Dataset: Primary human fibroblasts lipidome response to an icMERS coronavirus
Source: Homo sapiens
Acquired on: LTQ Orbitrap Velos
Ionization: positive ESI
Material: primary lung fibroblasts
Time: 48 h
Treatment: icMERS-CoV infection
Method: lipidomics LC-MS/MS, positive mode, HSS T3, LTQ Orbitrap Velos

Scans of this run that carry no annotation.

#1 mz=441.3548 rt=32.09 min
433.241 3
423.368 11
395.292 4
385.245 100
381.345 6
367.267 7
357.260 4
355.322 14
339.343 6
315.308 2
311.211 4
299.257 7
283.236 6

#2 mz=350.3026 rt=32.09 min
320.292 100
309.810 7
275.194 8
207.188 8
128.954 9
106.893 7
100.054 6

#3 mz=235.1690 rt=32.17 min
218.156 8
217.191 65
193.097 11
176.023 8
151.112 11
147.164 8
132.023 5
123.100 23
118.146 100
111.127 2
109.124 4
104.996 4

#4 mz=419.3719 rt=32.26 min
402.367 5
401.352 100
383.397 4
377.308 2
374.364 4
363.309 5
361.234 3
359.425 4
327.319 59
317.314 2
309.316 26
291.327 5
279.211 3
275.174 6
265.295 3
249.242 2
233.148 2
197.126 3
195.075 2
181.063 2
167.057 48
154.999 6
148.975 65
141.132 3
132.946 20
130.943 33
127.106 5
123.129 4
119.014 4
114.991 13
113.061 3
99.057 3

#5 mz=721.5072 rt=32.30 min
713.658 19
712.663 31
704.714 46
703.734 52
686.636 19
685.448 16
677.299 26
673.543 11
663.718 25
661.593 73
658.644 14
647.999 15
644.862 28
639.871 15
636.416 67
631.580 23
623.717 21
606.830 100
605.455 16
598.869 17
591.361 11
578.653 30
550.461 11
531.812 12
495.450 24
493.589 23
437.308 15
433.458 12
367.367 15
357.722 19
332.362 10
330.682 21
311.377 11
295.190 14
184.898 16
184.148 80

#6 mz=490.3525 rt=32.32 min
473.360 100
472.280 22
455.444 29
454.119 5
449.416 2
445.379 6
434.393 2
430.387 5
420.508 2
417.877 3
401.034 4
395.280 2
329.295 11
273.163 3
245.282 2
220.239 2
179.186 2

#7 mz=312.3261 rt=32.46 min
312.326 100
308.759 1
276.276 1
267.269 1
253.890 4
253.190 1
225.954 1
128.953 1
123.129 1
111.115 1

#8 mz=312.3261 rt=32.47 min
295.293 38
294.363 100
276.344 29
270.079 6
266.238 3
263.129 5
257.096 52
255.228 3
254.277 3
242.270 6
239.207 5
212.095 2
200.164 8
193.209 3
185.159 2
181.092 4
180.218 5
178.184 2
171.909 3
171.220 4
169.130 11
165.140 4
154.164 2
140.080 2
136.108 6
134.131 3
127.098 4
125.122 3
118.003 4
114.107 12
111.126 2
97.110 6
95.041 6
86.102 2
71.012 2

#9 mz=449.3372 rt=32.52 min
433.440 7
432.158 3
431.437 100
430.473 4
423.062 3
417.363 4
408.290 6
407.278 10
406.354 6
405.331 20
404.368 9
403.418 12
402.353 7
395.472 5
393.306 3
391.331 20
383.313 3
379.269 5
375.404 5
373.337 4
360.971 6
337.333 7
335.369 3
333.355 4
321.368 3
320.211 6
317.391 5
291.334 9
229.171 6
228.089 3
223.083 4
193.239 10
165.133 15
142.047 3
139.127 4
121.008 4

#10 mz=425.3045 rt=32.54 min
408.397 24
406.473 9
397.371 7
389.363 3
383.413 5
382.164 6
381.390 16
379.324 3
369.273 100
368.170 4
367.241 5
365.083 8
355.267 3
351.250 3
346.840 2
341.291 33
323.352 9
313.336 8
311.275 4
309.356 4
305.185 2
301.260 5
285.162 7
267.210 10
239.283 2
235.097 2
233.152 2
219.146 2
207.020 3
151.124 3
149.026 2

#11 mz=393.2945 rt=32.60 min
376.447 24
375.416 100
366.989 3
351.414 11
347.425 4
337.316 15
333.169 7
291.332 4
281.201 82
280.265 47
279.271 12
271.326 5
263.228 8
262.184 10
247.230 3
234.916 4
221.215 6
207.145 3
191.192 5
183.096 3
169.079 10
167.952 14
167.047 8
165.214 7
155.126 7
150.962 29
149.961 64
149.048 45
137.172 4
125.063 5
123.128 7
114.045 10
113.019 28
109.070 8
72.074 6
71.092 8

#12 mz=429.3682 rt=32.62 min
417.277 6
412.372 17
411.264 95
401.919 11
399.178 4
394.349 10
385.464 4
384.309 25
383.358 9
373.428 5
371.253 9
369.409 9
367.269 7
364.423 5
361.266 5
358.878 14
342.158 20
341.031 100
331.284 4
319.998 5
318.977 42
310.219 8
309.257 8
303.170 5
299.288 13
269.108 8
261.264 6
226.081 5
223.164 9
217.173 4
211.152 6
209.041 10
205.159 12
186.846 6
174.209 5
163.212 4

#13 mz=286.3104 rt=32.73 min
269.316 65
268.234 100
258.326 17
244.951 5
244.259 21
240.866 3
230.173 7
226.966 10
203.255 8
199.177 13
184.010 11
177.081 5
154.083 6
152.126 5
151.060 2
142.157 8

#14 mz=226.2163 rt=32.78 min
209.086 10
208.081 100
198.148 9
193.119 19
191.987 12
173.122 5
166.822 9
136.120 6
122.009 4
113.067 8
100.112 12

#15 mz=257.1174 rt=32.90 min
257.117 100
240.128 4
205.802 5
205.215 4
201.055 12
119.903 4
114.098 3
111.083 4
92.096 4

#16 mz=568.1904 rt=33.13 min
551.453 37
550.588 35
549.473 21
533.529 12
532.653 8
525.312 8
524.400 7
523.604 18
522.708 4
519.167 100
510.525 7
509.283 8
508.592 19
507.513 21
487.408 6
483.271 14
462.523 6
455.445 4
445.063 6
433.460 5
432.655 4
385.430 4
383.438 5
371.138 45
361.347 4
355.082 8
346.797 12
345.409 4
333.065 4
309.318 5
299.244 6
239.230 4
235.244 4
225.135 4
155.010 10
133.003 5

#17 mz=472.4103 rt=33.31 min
456.309 8
455.420 100
454.509 56
430.186 11
429.268 7
428.410 6
417.360 33
416.240 19
415.405 6
414.235 37
413.452 11
412.462 5
398.949 13
395.844 6
387.244 6
383.346 5
367.389 6
360.408 6
356.419 4
347.188 9
346.357 5
326.273 6
315.955 5
295.087 4
250.143 8
233.243 6
227.142 5
207.940 6
206.129 5
200.250 8
195.140 8
158.122 4
155.072 7
121.999 4
121.024 7
88.958 6

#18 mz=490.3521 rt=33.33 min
481.929 10
476.021 2
473.360 100
472.458 29
455.336 19
437.488 3
432.836 3
431.301 4
430.306 3
427.400 3
406.243 2
405.342 5
402.277 3
378.303 3
370.291 3
329.218 24
328.254 3
255.255 3
151.092 8

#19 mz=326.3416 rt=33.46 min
318.333 2
295.281 4
283.071 4
280.080 3
271.331 4
267.934 5
267.221 9
263.273 13
259.327 8
255.230 6
253.219 11
250.983 100
249.138 5
248.202 3
245.113 2
217.142 3
209.122 3
205.159 3
185.048 8
181.153 2
177.165 4
175.080 11
133.058 13
113.152 3
111.112 3
109.087 3
99.036 5
69.032 4

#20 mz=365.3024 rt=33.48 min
350.195 5
348.431 5
347.407 100
345.053 3
329.403 35
323.355 13
307.309 17
305.364 21
299.263 4
295.362 5
292.102 4
284.322 3
273.270 4
267.218 5
239.226 7
229.246 7
225.116 5
209.213 4
207.251 5
206.175 3
203.169 3
197.096 5
196.253 2
193.201 4
191.180 7
167.014 4
165.120 9
156.140 4
153.113 4
151.070 4
137.147 12
125.149 6
123.130 6
121.066 5
83.051 2
80.947 3

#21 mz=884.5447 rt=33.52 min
865.807 14
862.229 4
843.516 23
827.932 8
826.351 14
825.659 19
825.019 5
814.051 9
807.558 22
802.700 12
800.565 11
799.668 9
797.682 40
786.616 3
782.446 15
771.687 4
765.537 12
757.541 10
744.578 4
737.565 9
717.632 2
699.541 3
676.713 11
669.601 8
646.271 7
641.595 3
560.822 18
558.699 4
463.135 12
359.361 9
339.278 7
285.226 3
231.093 3
227.160 100
199.154 3

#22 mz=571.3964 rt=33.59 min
562.966 25
554.491 40
553.582 100
540.869 11
536.702 12
535.458 11
529.515 11
527.599 31
518.580 13
513.609 50
512.529 12
511.360 45
509.847 16
497.666 16
493.291 9
487.311 8
486.461 17
483.426 9
459.361 9
457.021 22
455.273 16
451.368 10
450.553 10
436.811 10
425.296 13
388.452 16
371.353 28
341.352 23
327.227 11
309.359 12
283.306 26
271.108 16
258.294 11
256.842 9
203.068 15
175.100 11

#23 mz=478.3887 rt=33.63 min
461.403 100
460.466 36
450.432 5
442.292 4
435.176 4
433.432 4
422.510 3
419.427 4
418.428 3
415.424 2
401.358 3
393.193 13
391.329 14
376.342 3
371.324 6
363.273 2
349.006 3
298.274 2
205.121 2
199.135 3
186.206 4
123.166 2

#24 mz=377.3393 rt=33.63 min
377.338 100
300.322 6
284.214 6
211.750 5
128.953 11
110.841 6
109.101 8
95.085 6

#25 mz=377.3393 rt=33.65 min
360.435 13
359.408 100
358.771 19
349.238 9
345.284 9
333.339 21
319.304 14
317.395 3
315.207 4
307.286 7
304.294 3
293.342 8
291.699 5
279.132 10
265.184 8
247.296 9
245.256 4
243.222 5
239.249 4
225.277 10
221.207 11
207.139 7
205.101 4
195.249 6
179.177 5
177.156 8
169.100 4
159.094 3
153.072 8
148.940 9
147.020 8
135.128 9
126.972 3
126.016 5
125.067 5
123.081 5

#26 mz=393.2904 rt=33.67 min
376.424 64
374.680 21
349.395 6
347.378 10
335.401 39
309.326 7
308.160 6
305.321 16
281.232 100
280.303 51
279.277 14
263.238 10
262.191 15
261.054 8
252.939 5
249.221 10
239.290 6
235.149 7
227.166 6
183.186 5
168.087 18
167.147 15
165.206 17
150.973 56
149.984 46
149.088 70
140.918 7
137.152 13
125.075 7
123.035 8
113.046 17
111.122 14
109.130 8
95.082 11
72.036 6
71.095 11

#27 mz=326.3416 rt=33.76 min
309.354 8
301.170 3
290.345 11
282.312 4
280.339 4
270.326 8
268.202 9
266.276 6
258.307 100
256.286 18
251.013 47
236.276 5
214.086 5
212.262 7
200.132 8
183.072 7
178.118 2
175.113 3
171.190 3
137.068 7
133.073 4
132.173 3
131.059 3
127.109 2
125.069 2
124.109 4
111.150 6
95.055 2
69.049 46

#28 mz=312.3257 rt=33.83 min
295.225 44
294.240 100
283.055 9
278.302 3
277.225 27
276.246 37
267.295 17
257.138 12
253.234 3
252.183 6
239.198 11
237.139 3
234.224 6
228.098 5
220.167 13
214.100 6
191.050 8
184.978 2
178.992 3
169.111 4
168.207 11
156.036 9
155.000 4
147.085 7
134.917 5
127.012 3
121.094 2
113.029 2
105.100 4
101.028 10
84.998 3
83.064 3
74.910 4

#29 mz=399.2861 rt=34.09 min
399.288 100
384.832 5
381.317 10
325.913 4
322.292 4
302.274 4
299.160 7
199.073 27
156.111 4
143.011 5
97.995 4
95.085 5

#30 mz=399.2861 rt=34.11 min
382.431 6
381.440 42
380.823 9
363.377 9
356.406 3
354.346 2
353.352 2
343.291 2
339.347 9
310.307 2
303.301 4
300.265 4
299.192 100
281.797 2
273.208 6
255.269 20
244.263 3
243.195 4
239.126 3
225.115 6
199.072 22
189.135 3
187.141 3
173.105 2
147.102 3
143.025 2
129.138 6

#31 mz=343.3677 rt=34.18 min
273.144 26
259.204 57
240.233 100
239.080 30
226.908 28
200.863 22
200.853 22
195.814 25
146.072 28
97.885 23
96.042 21

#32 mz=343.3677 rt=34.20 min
326.181 30
325.358 100
313.363 35
287.237 31
268.300 5
265.175 8
259.208 15
247.260 30
243.040 5
231.895 30
225.039 10
211.182 16
205.108 10
188.993 7
177.227 4
176.096 7
143.003 13
100.019 5

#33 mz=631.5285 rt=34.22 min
631.529 100
616.504 4
615.501 3
613.523 2
559.489 3
558.480 8
557.470 5
545.468 13
544.464 13
543.458 3
519.402 36
518.400 46
517.396 8
502.417 4
501.412 5
489.402 3
488.402 5
477.405 25
476.402 55
475.399 19
463.339 2
462.336 4
446.356 2
445.349 3
433.342 31
432.339 57
431.336 23
390.290 3
389.286 5
388.283 3
365.281 6
364.277 15
363.273 10
141.111 3
140.107 9
98.096 2

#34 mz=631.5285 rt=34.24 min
614.544 2
613.660 3
575.536 2
558.677 3
545.607 13
544.533 12
543.550 2
520.460 3
519.487 85
518.463 100
517.508 22
501.576 3
489.573 6
488.478 9
476.525 10
475.463 5
463.448 3
462.416 6
433.400 13
432.489 26
431.408 9
365.335 3
364.380 4
334.343 6

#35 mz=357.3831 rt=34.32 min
348.820 11
339.371 100
328.250 8
301.349 25
296.913 19
296.256 8
283.329 16
269.095 30
267.120 9
258.997 13
245.311 13
243.042 9
231.248 11
209.173 8
203.251 4
173.090 4
169.133 3
167.033 4
133.029 7
128.889 20
115.027 4
112.860 5
83.116 9

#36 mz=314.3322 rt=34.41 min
299.341 52
297.152 79
296.146 100
279.283 8
268.244 65
261.066 16
255.960 33
251.244 17
244.151 31
229.211 69
205.241 30
202.079 31
201.128 41
187.154 60
171.112 16
167.147 32
156.039 11
141.990 28
131.074 14

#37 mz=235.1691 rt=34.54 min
218.160 16
217.247 83
193.158 15
190.246 24
189.123 20
179.084 67
175.144 29
161.141 16
151.158 19
149.131 5
119.128 5
118.158 100
107.055 7
85.066 17
83.116 8

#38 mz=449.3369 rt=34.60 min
440.833 6
432.297 28
431.388 100
421.416 7
419.737 3
417.385 6
413.705 6
405.302 9
404.483 5
403.423 3
389.386 37
386.420 6
377.379 7
376.397 4
374.142 3
351.333 8
343.381 3
330.254 3
317.229 4
306.379 3
299.281 4
277.206 3
275.222 4
263.254 5
250.971 3
249.208 4
205.094 4
189.104 4
167.219 3
164.886 6
151.048 7
147.151 4
141.083 3
137.040 4
123.054 11
109.144 5

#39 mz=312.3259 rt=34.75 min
301.860 6
299.218 9
296.186 9
295.135 100
283.204 4
281.299 20
277.329 13
274.168 7
271.164 21
270.216 6
267.223 20
258.135 3
257.152 29
253.318 22
239.201 4
225.077 3
221.254 8
217.045 3
206.932 3
205.049 7
202.227 4
201.195 13
198.135 3
195.105 20
191.028 4
181.085 8
175.191 7
172.944 3
165.027 5
158.202 5
151.090 4
144.175 7
132.961 5
129.094 5
123.122 7
111.149 7

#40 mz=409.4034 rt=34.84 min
392.445 8
391.427 100
382.160 3
373.424 14
365.655 6
364.285 4
363.390 4
353.358 7
351.387 4
350.368 3
335.381 3
309.307 3
277.307 7
239.285 2
233.223 3
225.249 6
219.211 3
199.221 3
179.226 6
167.217 3
165.148 16
155.086 4
153.197 8
151.163 17
149.073 7
141.121 2
139.165 8
125.121 12
123.090 11
109.100 14
97.128 3
95.092 6
